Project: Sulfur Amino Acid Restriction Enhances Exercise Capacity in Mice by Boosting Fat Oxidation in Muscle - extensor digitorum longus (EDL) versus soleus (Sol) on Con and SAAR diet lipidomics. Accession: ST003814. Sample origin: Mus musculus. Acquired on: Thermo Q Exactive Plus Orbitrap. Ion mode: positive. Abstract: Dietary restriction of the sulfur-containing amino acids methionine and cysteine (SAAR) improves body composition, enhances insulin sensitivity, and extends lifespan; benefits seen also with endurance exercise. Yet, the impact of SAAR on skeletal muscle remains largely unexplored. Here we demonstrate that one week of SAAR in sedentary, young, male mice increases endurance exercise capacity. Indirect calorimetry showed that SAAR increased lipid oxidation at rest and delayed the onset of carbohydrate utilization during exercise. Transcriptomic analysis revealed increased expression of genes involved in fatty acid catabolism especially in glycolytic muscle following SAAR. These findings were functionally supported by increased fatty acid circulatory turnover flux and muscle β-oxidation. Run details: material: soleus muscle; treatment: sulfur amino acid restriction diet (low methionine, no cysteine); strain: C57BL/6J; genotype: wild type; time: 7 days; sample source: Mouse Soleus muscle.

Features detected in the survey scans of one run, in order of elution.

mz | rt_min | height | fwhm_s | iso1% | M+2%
437.272 | 15.01 | 2.0e5 | 55 | - | -
738.543 | 15.01 | 1.7e5 | 15 | - | -
674.289 | 15.03 | 1.1e6 | 13 | 31 | -
797.686 | 15.03 | 6.8e5 | 38 | 56 | 14
796.620 | 15.03 | 5.9e5 | 10 | 50 | -
610.540 | 15.03 | 5.6e5 | 11 | 29 | -
751.411 | 15.03 | 4.9e5 | 11 | 35 | -
767.677 | 15.03 | 3.4e5 | 36 | 48 | -
550.217 | 15.03 | 2.7e5 | 10 | - | -
781.692 | 15.03 | 2.5e5 | 35 | 57 | -
595.588 | 15.03 | 2.3e5 | 8 | - | -
756.696 | 15.03 | 2.3e5 | 50 | - | -
284.294 | 15.03 | 1.8e5 | 13 | - | -
811.701 | 15.03 | 1.8e5 | 41 | - | -
578.477 | 15.03 | 1.7e5 | 10 | - | -
636.639 | 15.06 | 8.0e5 | 11 | 43 | -
559.517 | 15.06 | 7.5e5 | 8 | 33 | -
783.672 | 15.06 | 7.1e5 | 39 | 50 | -
784.583 | 15.06 | 6.3e5 | 11 | 59 | -
836.516 | 15.06 | 4.9e5 | 10 | 46 | -
484.268 | 15.06 | 4.6e5 | 55 | 38 | -
582.592 | 15.06 | 3.8e5 | 10 | 48 | -
630.511 | 15.06 | 3.2e5 | 20 | 52 | -
418.222 | 15.06 | 2.2e5 | 46 | - | -
818.604 | 15.08 | 1.5e6 | 10 | 47 | -
791.343 | 15.08 | 1.1e6 | 11 | 33 | -
638.655 | 15.08 | 9.3e5 | 11 | 41 | 13
610.624 | 15.08 | 5.9e5 | 11 | 46 | -
282.278 | 15.08 | 4.8e5 | 17 | 19 | -
790.702 | 15.08 | 3.9e5 | 35 | 60 | -
846.728 | 15.08 | 3.2e5 | 38 | - | -
436.341 | 15.08 | 3.0e5 | 49 | - | -
491.392 | 15.08 | 2.2e5 | 36 | - | -
483.271 | 15.08 | 2.2e5 | 49 | - | -
419.242 | 15.08 | 1.8e5 | 52 | - | -
730.681 | 15.10 | 8.5e5 | 42 | - | -
796.298 | 15.10 | 7.5e5 | 11 | 32 | -
796.575 | 15.10 | 7.1e5 | 8 | 23 | -
647.458 | 15.10 | 6.8e5 | 8 | 51 | -
834.374 | 15.10 | 1.7e5 | 11 | - | -
632.525 | 15.13 | 1.4e6 | 10 | 42 | 10
800.615 | 15.13 | 1.1e6 | 17 | 49 | 13
587.464 | 15.13 | 1.0e6 | 10 | 36 | -
510.394 | 15.13 | 5.1e5 | 10 | 33 | -
479.409 | 15.13 | 4.9e5 | 8 | 37 | -
724.524 | 15.13 | 4.9e5 | 8 | 42 | -
870.597 | 15.13 | 3.6e5 | 10 | 51 | -
360.323 | 15.13 | 3.6e5 | 39 | - | -
561.451 | 15.13 | 3.2e5 | 14 | - | -
285.242 | 15.13 | 3.1e5 | 10 | - | -
858.597 | 15.15 | 1.1e6 | 11 | 57 | 15
824.615 | 15.15 | 6.0e5 | 10 | 45 | -
637.480 | 15.15 | 1.9e5 | 8 | - | -
784.728 | 15.17 | 1.5e6 | 39 | 54 | -
662.571 | 15.17 | 1.5e6 | 7 | 43 | -
636.555 | 15.17 | 1.2e6 | 15 | 50 | -
785.653 | 15.17 | 1.1e6 | 18 | 50 | 13
664.587 | 15.17 | 9.6e5 | 8 | - | -
580.493 | 15.17 | 6.5e5 | 8 | 37 | -
587.337 | 15.17 | 5.7e5 | 8 | 34 | -
585.448 | 15.17 | 5.2e5 | 10 | 40 | -
645.520 | 15.17 | 4.3e5 | 8 | 42 | -
780.755 | 15.17 | 3.3e5 | 36 | 71 | -
621.519 | 15.17 | 2.8e5 | 8 | - | -
659.536 | 15.17 | 2.7e5 | 8 | - | -
441.264 | 15.17 | 2.0e5 | 7 | - | -
507.404 | 15.17 | 1.8e5 | 7 | - | -
659.478 | 15.20 | 1.3e6 | 8 | 45 | 12
820.620 | 15.20 | 8.8e5 | 11 | 50 | -
860.744 | 15.20 | 2.6e5 | 36 | - | -
592.602 | 15.20 | 2.2e5 | 10 | - | -
652.659 | 15.20 | 2.1e5 | 10 | 40 | -
635.633 | 15.20 | 1.7e5 | 8 | - | -
702.235 | 15.22 | 5.1e5 | 11 | 43 | 67
445.367 | 15.22 | 3.3e5 | 11 | - | -
770.569 | 15.24 | 1.6e6 | 10 | 45 | 13
747.680 | 15.24 | 9.1e5 | 39 | 28 | -
686.212 | 15.24 | 6.3e5 | 13 | - | -
688.209 | 15.24 | 4.1e5 | 11 | - | -
772.621 | 15.24 | 3.4e5 | 11 | 45 | -
510.524 | 15.24 | 2.3e5 | 32 | - | -
884.613 | 15.24 | 1.9e5 | 11 | - | -
895.574 | 15.24 | 1.7e5 | 10 | - | -
728.558 | 15.27 | 1.3e6 | 17 | 48 | 12
828.550 | 15.27 | 6.6e5 | 10 | 47 | -
833.650 | 15.27 | 6.1e5 | 11 | 53 | -
720.553 | 15.27 | 5.1e5 | 8 | 50 | -
656.524 | 15.27 | 3.5e5 | 13 | 48 | -
692.691 | 15.27 | 3.2e5 | 14 | 38 | -
495.404 | 15.27 | 3.2e5 | 8 | - | -
754.739 | 15.27 | 2.9e5 | 42 | - | -
754.576 | 15.27 | 2.7e5 | 7 | 74 | -
536.467 | 15.27 | 2.3e5 | 6 | - | -
777.718 | 15.27 | 2.2e5 | 39 | - | -
847.732 | 15.27 | 2.1e5 | 35 | - | -
436.269 | 15.29 | 7.2e5 | 56 | - | -
617.430 | 15.29 | 3.1e5 | 8 | - | -
762.769 | 15.29 | 2.3e5 | 13 | 55 | -
466.258 | 15.31 | 4.2e5 | 52 | - | -
603.607 | 15.31 | 2.8e5 | 11 | 54 | -
761.677 | 15.31 | 2.8e5 | 38 | - | -
559.425 | 15.31 | 2.6e5 | 8 | - | -
816.550 | 15.34 | 1.3e6 | 11 | 53 | 13
573.487 | 15.34 | 6.4e5 | 11 | 44 | -
591.498 | 15.34 | 5.4e5 | 11 | 48 | -
337.273 | 15.34 | 5.2e5 | 11 | 24 | -
311.258 | 15.34 | 5.0e5 | 10 | - | -
820.521 | 15.34 | 4.0e5 | 11 | 46 | -
860.613 | 15.34 | 3.1e5 | 11 | 58 | -
405.372 | 15.34 | 2.7e5 | 11 | - | -
358.310 | 15.34 | 2.5e5 | 7 | - | -
770.712 | 15.34 | 2.3e5 | 38 | - | -
600.461 | 15.34 | 2.2e5 | 7 | - | -
738.745 | 15.34 | 2.1e5 | 38 | 56 | -
570.509 | 15.34 | 1.9e5 | 20 | - | -
758.713 | 15.36 | 1.5e6 | 41 | - | -
647.422 | 15.36 | 9.4e5 | 10 | 44 | -
376.211 | 15.36 | 9.0e5 | 55 | - | -
634.576 | 15.36 | 8.1e5 | 10 | 37 | -
773.653 | 15.36 | 7.3e5 | 10 | 48 | -
818.733 | 15.36 | 6.8e5 | 38 | 51 | -
734.526 | 15.36 | 6.5e5 | 10 | 48 | -
690.602 | 15.36 | 6.2e5 | 10 | 45 | -
646.576 | 15.36 | 5.7e5 | 10 | 45 | -
782.569 | 15.36 | 4.6e5 | 13 | - | -
620.560 | 15.36 | 3.9e5 | 10 | 44 | -
592.529 | 15.36 | 3.7e5 | 10 | 42 | -
569.453 | 15.36 | 3.1e5 | 10 | - | -
831.694 | 15.36 | 2.6e5 | 8 | - | -
783.774 | 15.36 | 2.5e5 | 34 | - | -
570.457 | 15.36 | 2.1e5 | 15 | - | -
797.577 | 15.36 | 2.1e5 | 8 | - | -
622.649 | 15.38 | 1.4e6 | 10 | 43 | -
768.755 | 15.38 | 1.0e6 | 38 | 52 | -
621.629 | 15.38 | 5.6e5 | 13 | 41 | -
605.623 | 15.38 | 5.0e5 | 10 | 49 | -
745.700 | 15.38 | 3.4e5 | 35 | 35 | -
748.542 | 15.38 | 3.1e5 | 10 | 66 | -
688.338 | 15.38 | 2.5e5 | 7 | - | -
251.164 | 15.38 | 2.5e5 | 50 | - | -
800.758 | 15.38 | 2.4e5 | 38 | 58 | -
838.532 | 15.38 | 2.0e5 | 11 | - | -
720.795 | 15.38 | 1.8e5 | 38 | 51 | -
822.632 | 15.38 | 1.8e5 | 20 | - | -
752.760 | 15.41 | 5.8e5 | 38 | - | -
775.544 | 15.41 | 4.1e5 | 8 | - | -
739.702 | 15.41 | 3.5e5 | 38 | - | -
692.727 | 15.41 | 3.4e5 | 11 | 50 | -
683.350 | 15.41 | 2.5e5 | 11 | - | -
708.733 | 15.41 | 2.1e5 | 10 | - | -
525.466 | 15.41 | 2.0e5 | 13 | - | -
458.362 | 15.43 | 1.1e6 | 8 | 31 | -
799.667 | 15.43 | 7.2e5 | 18 | - | -
529.461 | 15.43 | 4.3e5 | 11 | 35 | -
679.449 | 15.43 | 3.7e5 | 10 | 39 | -
479.392 | 15.43 | 3.5e5 | 35 | - | -
594.618 | 15.43 | 2.6e5 | 14 | - | -
725.229 | 15.43 | 2.3e5 | 8 | 55 | -
569.396 | 15.43 | 2.3e5 | 10 | - | -
709.580 | 15.43 | 2.3e5 | 17 | - | -
763.244 | 15.43 | 2.0e5 | 7 | - | -
740.265 | 15.45 | 6.6e5 | 10 | 72 | 34
749.229 | 15.45 | 5.0e5 | 10 | 69 | -
712.233 | 15.45 | 4.6e5 | 8 | 51 | 38
464.373 | 15.45 | 4.6e5 | 36 | 30 | -
754.280 | 15.45 | 4.3e5 | 7 | 62 | 36
766.553 | 15.45 | 4.3e5 | 10 | - | -
766.281 | 15.45 | 3.0e5 | 8 | 88 | -
760.692 | 15.45 | 2.7e5 | 36 | - | -
658.292 | 15.45 | 2.5e5 | 8 | - | -
493.497 | 15.45 | 2.0e5 | 34 | - | -
565.436 | 15.48 | 1.5e6 | 10 | 37 | -
714.556 | 15.48 | 8.3e5 | 10 | 49 | 14
774.734 | 15.48 | 6.2e5 | 38 | - | -
728.572 | 15.48 | 3.4e5 | 8 | - | -
285.242 | 15.48 | 3.1e5 | 10 | - | -
725.396 | 15.48 | 3.0e5 | 50 | - | -
652.541 | 15.48 | 2.9e5 | 8 | - | -
486.394 | 15.48 | 2.4e5 | 8 | - | -
531.440 | 15.48 | 1.9e5 | 11 | - | -
829.678 | 15.48 | 1.8e5 | 11 | - | -
700.542 | 15.48 | 1.8e5 | 7 | - | -
478.389 | 15.50 | 1.1e6 | 36 | - | -
874.310 | 15.50 | 7.2e5 | 10 | 34 | -
744.697 | 15.50 | 6.8e5 | 38 | - | -
588.532 | 15.50 | 6.4e5 | 10 | 43 | -
682.540 | 15.50 | 5.7e5 | 10 | 51 | -
563.227 | 15.50 | 4.6e5 | 10 | 34 | -
653.655 | 15.50 | 3.9e5 | 8 | 47 | -
480.383 | 15.50 | 2.4e5 | 8 | - | -
753.427 | 15.50 | 2.0e5 | 38 | 153 | -
524.540 | 15.50 | 1.8e5 | 13 | - | -
446.399 | 15.50 | 1.7e5 | 7 | - | -
658.624 | 15.53 | 1.6e6 | 10 | 46 | 11
641.597 | 15.53 | 1.6e6 | 10 | 50 | 13
742.718 | 15.53 | 7.9e5 | 8 | 46 | -
759.716 | 15.53 | 7.6e5 | 39 | 34 | -
618.512 | 15.53 | 6.5e5 | 34 | 39 | -
479.482 | 15.53 | 6.1e5 | 13 | 34 | -
432.346 | 15.53 | 4.6e5 | 7 | - | -
782.771 | 15.53 | 4.4e5 | 38 | - | -
818.566 | 15.53 | 3.6e5 | 11 | 51 | -
496.508 | 15.53 | 2.8e5 | 15 | - | -
492.404 | 15.53 | 2.7e5 | 34 | - | -
463.378 | 15.53 | 2.6e5 | 6 | - | -
544.418 | 15.53 | 1.9e5 | 10 | - | -
698.368 | 15.53 | 1.9e5 | 41 | - | -
781.459 | 15.53 | 1.8e5 | 41 | - | -
796.584 | 15.55 | 1.7e6 | 8 | 53 | 18
728.702 | 15.55 | 1.6e6 | 7 | 52 | -
523.472 | 15.55 | 1.1e6 | 10 | 35 | -
800.556 | 15.55 | 6.8e5 | 10 | 46 | -
596.524 | 15.55 | 5.8e5 | 10 | 39 | -
714.686 | 15.55 | 4.3e5 | 8 | 37 | -
740.705 | 15.55 | 2.5e5 | 17 | - | -
536.467 | 15.55 | 1.7e5 | 6 | - | -
617.513 | 15.57 | 7.0e5 | 7 | - | -
337.273 | 15.57 | 4.8e5 | 8 | - | -
381.166 | 15.57 | 1.7e5 | 36 | - | -
532.439 | 15.60 | 1.1e6 | 8 | 32 | -
748.621 | 15.60 | 4.8e5 | 7 | - | -
658.541 | 15.60 | 4.7e5 | 7 | - | -
802.631 | 15.62 | 9.4e5 | 8 | 32 | -
589.479 | 15.62 | 6.2e5 | 7 | - | -
515.412 | 15.62 | 5.9e5 | 6 | - | -
800.672 | 15.62 | 5.3e5 | 18 | - | -
821.587 | 15.62 | 4.8e5 | 11 | - | -
599.502 | 15.62 | 2.5e5 | 7 | - | -
823.581 | 15.64 | 1.4e6 | 17 | 26 | -
738.522 | 15.64 | 9.4e5 | 14 | - | -
749.536 | 15.64 | 8.9e5 | 20 | - | -
633.400 | 15.64 | 5.7e5 | 18 | - | -
748.514 | 15.64 | 4.2e5 | 13 | - | -
765.252 | 15.64 | 4.2e5 | 14 | - | -
750.906 | 15.64 | 4.1e5 | 13 | - | -
775.515 | 15.64 | 4.1e5 | 15 | - | -
818.583 | 15.64 | 4.0e5 | 14 | - | -
772.583 | 15.64 | 3.7e5 | 17 | - | -
661.823 | 15.64 | 2.6e5 | 13 | - | -
817.562 | 15.67 | 4.7e5 | 7 | - | -
761.500 | 15.67 | 4.7e5 | 14 | - | -
725.606 | 15.67 | 4.5e5 | 13 | - | -
311.103 | 15.67 | 1.9e5 | 10 | - | -
784.580 | 15.67 | 1.7e5 | 8 | - | -
739.551 | 15.69 | 1.7e6 | 17 | - | -
363.171 | 15.69 | 1.2e6 | 11 | 26 | -
499.260 | 15.69 | 1.2e6 | 11 | 36 | -
387.134 | 15.69 | 1.1e6 | 10 | 17 | -
496.235 | 15.69 | 1.0e6 | 11 | - | -
836.593 | 15.69 | 9.5e5 | 17 | - | -
820.583 | 15.69 | 8.8e5 | 11 | - | -
707.603 | 15.69 | 8.2e5 | 10 | 65 | -
552.307 | 15.69 | 7.1e5 | 11 | 32 | -
751.221 | 15.69 | 5.6e5 | 20 | - | -
864.624 | 15.69 | 3.9e5 | 15 | - | -
667.446 | 15.69 | 3.5e5 | 8 | - | -
794.610 | 15.69 | 3.3e5 | 11 | - | -
555.323 | 15.71 | 1.6e6 | 11 | 42 | -
850.673 | 15.71 | 7.7e5 | 17 | - | -
701.409 | 15.71 | 7.1e5 | 15 | - | -
751.213 | 15.71 | 6.8e5 | 20 | 58 | -
749.895 | 15.71 | 5.5e5 | 18 | - | -
789.531 | 15.71 | 5.3e5 | 18 | 59 | -
794.583 | 15.71 | 4.7e5 | 15 | - | -
679.911 | 15.71 | 4.6e5 | 13 | 36 | -
665.093 | 15.71 | 3.8e5 | 14 | - | -
739.524 | 15.71 | 3.7e5 | 14 | - | -
663.656 | 15.71 | 3.7e5 | 11 | - | -
755.545 | 15.71 | 3.5e5 | 13 | - | -
496.230 | 15.71 | 2.8e5 | 15 | - | -
804.603 | 15.71 | 1.9e5 | 15 | - | -
443.197 | 15.73 | 1.2e6 | 13 | 18 | -
663.990 | 15.73 | 9.5e5 | 18 | - | -
749.905 | 15.73 | 6.7e5 | 15 | - | -
892.693 | 15.73 | 5.1e5 | 21 | 69 | -
648.427 | 15.73 | 5.0e5 | 11 | - | -
681.046 | 15.73 | 4.7e5 | 13 | 23 | -
763.901 | 15.73 | 4.3e5 | 14 | - | -
661.817 | 15.73 | 2.1e5 | 13 | - | -
809.648 | 15.76 | 1.2e6 | 10 | 37 | -
551.307 | 15.76 | 1.1e6 | 14 | - | -
790.551 | 15.76 | 8.8e5 | 20 | 69 | 69
800.535 | 15.76 | 8.7e5 | 17 | - | -
801.532 | 15.76 | 7.7e5 | 17 | 61 | -
611.384 | 15.76 | 6.0e5 | 10 | 30 | -
837.597 | 15.76 | 5.5e5 | 14 | - | -
663.258 | 15.76 | 4.2e5 | 14 | 55 | -
663.703 | 15.76 | 3.7e5 | 10 | - | -
704.557 | 15.76 | 3.5e5 | 10 | - | -
804.567 | 15.78 | 1.4e6 | 18 | 63 | 37
694.493 | 15.78 | 1.1e6 | 15 | 55 | -
806.619 | 15.78 | 6.0e5 | 18 | - | -
939.846 | 15.78 | 5.6e5 | 11 | - | -
850.608 | 15.78 | 4.9e5 | 21 | 57 | -
846.597 | 15.78 | 4.7e5 | 7 | - | -
765.244 | 15.78 | 3.9e5 | 18 | - | -
786.520 | 15.78 | 2.9e5 | 8 | - | -
793.607 | 15.80 | 1.2e6 | 18 | - | -
549.487 | 15.80 | 1.2e6 | 11 | 25 | -
920.723 | 15.80 | 4.0e5 | 21 | 92 | -
385.329 | 15.80 | 3.3e5 | 83 | - | -
871.646 | 15.80 | 2.8e5 | 7 | - | -
840.646 | 15.80 | 2.6e5 | 7 | - | -
482.404 | 15.80 | 2.5e5 | 235 | - | -
622.539 | 15.80 | 2.3e5 | 7 | - | -
283.174 | 15.80 | 2.2e5 | 192 | - | -
667.612 | 15.83 | 1.0e6 | 48 | - | -
311.257 | 15.83 | 7.7e5 | 8 | 31 | -
523.435 | 15.83 | 7.5e5 | 8 | 35 | -
800.660 | 15.83 | 7.1e5 | 8 | 57 | -
790.629 | 15.83 | 5.7e5 | 8 | - | -
454.367 | 15.83 | 2.6e5 | 10 | - | -
776.535 | 15.83 | 2.4e5 | 10 | - | -
502.373 | 15.83 | 2.0e5 | 13 | - | -
637.623 | 15.85 | 4.0e5 | 85 | 40 | -
700.606 | 15.85 | 2.7e5 | 129 | - | -
718.645 | 15.85 | 2.5e5 | 14 | - | -
807.621 | 15.85 | 1.9e5 | 10 | - | -
702.319 | 15.87 | 1.1e6 | 13 | 34 | -
282.278 | 15.87 | 7.6e5 | 11 | 20 | -
310.310 | 15.87 | 7.0e5 | 10 | - | -
684.639 | 15.87 | 4.0e5 | 11 | - | -
495.440 | 15.87 | 3.2e5 | 8 | - | -
340.292 | 15.87 | 2.2e5 | 6 | - | -
826.675 | 15.87 | 2.1e5 | 11 | - | -
316.320 | 15.87 | 1.9e5 | 14 | - | -
779.442 | 15.90 | 3.5e5 | 14 | 37 | -
684.575 | 15.90 | 3.0e5 | 18 | - | -
537.915 | 15.90 | 2.8e5 | 150 | - | -
707.405 | 15.90 | 2.4e5 | 20 | - | -
539.445 | 15.90 | 2.3e5 | 7 | - | -
510.524 | 15.90 | 1.9e5 | 39 | - | -
634.540 | 15.92 | 1.7e6 | 10 | 45 | -
593.513 | 15.92 | 1.3e6 | 10 | 34 | -
624.519 | 15.92 | 1.2e6 | 10 | 36 | -
666.686 | 15.92 | 1.1e6 | 14 | 52 | -
715.547 | 15.92 | 6.1e5 | 25 | 42 | -
638.655 | 15.92 | 5.7e5 | 14 | 37 | -
631.469 | 15.92 | 5.2e5 | 10 | - | -
572.524 | 15.92 | 3.3e5 | 13 | - | -
965.862 | 15.92 | 3.1e5 | 11 | - | -
693.566 | 15.92 | 2.5e5 | 32 | - | -
828.649 | 15.92 | 2.4e5 | 13 | - | -
430.375 | 15.92 | 2.3e5 | 24 | - | -
754.717 | 15.92 | 2.0e5 | 25 | - | -
654.547 | 15.92 | 1.8e5 | 8 | - | -
781.758 | 15.92 | 1.7e5 | 52 | - | -
692.618 | 15.94 | 1.6e6 | 10 | 50 | 11
710.592 | 15.94 | 1.4e6 | 28 | 46 | 14
638.571 | 15.94 | 1.4e6 | 8 | 41 | -
780.588 | 15.94 | 8.7e5 | 15 | 50 | -
680.618 | 15.94 | 4.1e5 | 13 | - | -
664.670 | 15.94 | 3.5e5 | 8 | - | -
639.495 | 15.94 | 2.5e5 | 8 | - | -
802.571 | 15.94 | 2.1e5 | 18 | - | -
537.487 | 15.94 | 2.1e5 | 15 | - | -
666.566 | 15.94 | 1.8e5 | 7 | - | -
816.646 | 15.97 | 1.0e6 | 11 | 56 | -
823.247 | 15.97 | 4.9e5 | 10 | 58 | 50
814.283 | 15.97 | 4.9e5 | 10 | 78 | 42
837.262 | 15.97 | 4.3e5 | 10 | 67 | 50
786.252 | 15.97 | 3.2e5 | 8 | 69 | -
828.299 | 15.97 | 3.2e5 | 10 | 73 | 58
799.247 | 15.97 | 2.8e5 | 8 | - | -
263.236 | 15.97 | 2.2e5 | 11 | - | -
480.513 | 15.99 | 6.7e5 | 8 | 37 | -
677.468 | 15.99 | 5.9e5 | 10 | 40 | -
788.749 | 15.99 | 3.3e5 | 8 | - | -
689.510 | 15.99 | 2.9e5 | 8 | 38 | -
694.706 | 15.99 | 2.5e5 | 8 | - | -
658.624 | 15.99 | 2.5e5 | 57 | - | -
714.587 | 15.99 | 2.0e5 | 15 | - | -
684.555 | 16.01 | 1.5e6 | 8 | 46 | 13
507.440 | 16.01 | 4.9e5 | 10 | 37 | -
598.939 | 16.01 | 3.6e5 | 190 | - | -
479.482 | 16.01 | 2.8e5 | 22 | - | -
804.815 | 16.01 | 2.3e5 | 13 | 68 | -
634.649 | 16.01 | 2.0e5 | 8 | - | -
782.604 | 16.01 | 2.0e5 | 7 | - | -
784.665 | 16.04 | 2.8e5 | 7 | 52 | -
806.646 | 16.04 | 2.3e5 | 10 | - | -
804.588 | 16.06 | 1.2e6 | 11 | 58 | -
598.540 | 16.06 | 7.6e5 | 13 | 38 | -
360.323 | 16.06 | 3.4e5 | 109 | - | -
826.571 | 16.06 | 3.2e5 | 11 | 57 | -
665.510 | 16.06 | 3.1e5 | 8 | 45 | -
493.497 | 16.06 | 3.0e5 | 32 | - | -
734.737 | 16.06 | 2.4e5 | 13 | 69 | -
744.680 | 16.06 | 1.7e5 | 41 | - | -
619.529 | 16.08 | 1.7e6 | 10 | 43 | -
339.289 | 16.08 | 1.6e6 | 10 | 22 | -
718.633 | 16.08 | 1.4e6 | 10 | 50 | -
664.586 | 16.08 | 1.1e6 | 10 | - | -
537.535 | 16.08 | 7.8e5 | 147 | 41 | -
706.633 | 16.08 | 5.4e5 | 10 | 38 | -
810.680 | 16.08 | 5.0e5 | 11 | 66 | -
657.485 | 16.08 | 4.5e5 | 10 | 37 | -
501.430 | 16.08 | 4.1e5 | 8 | 33 | -
762.623 | 16.08 | 2.7e5 | 14 | 56 | -
558.433 | 16.08 | 2.5e5 | 29 | - | -
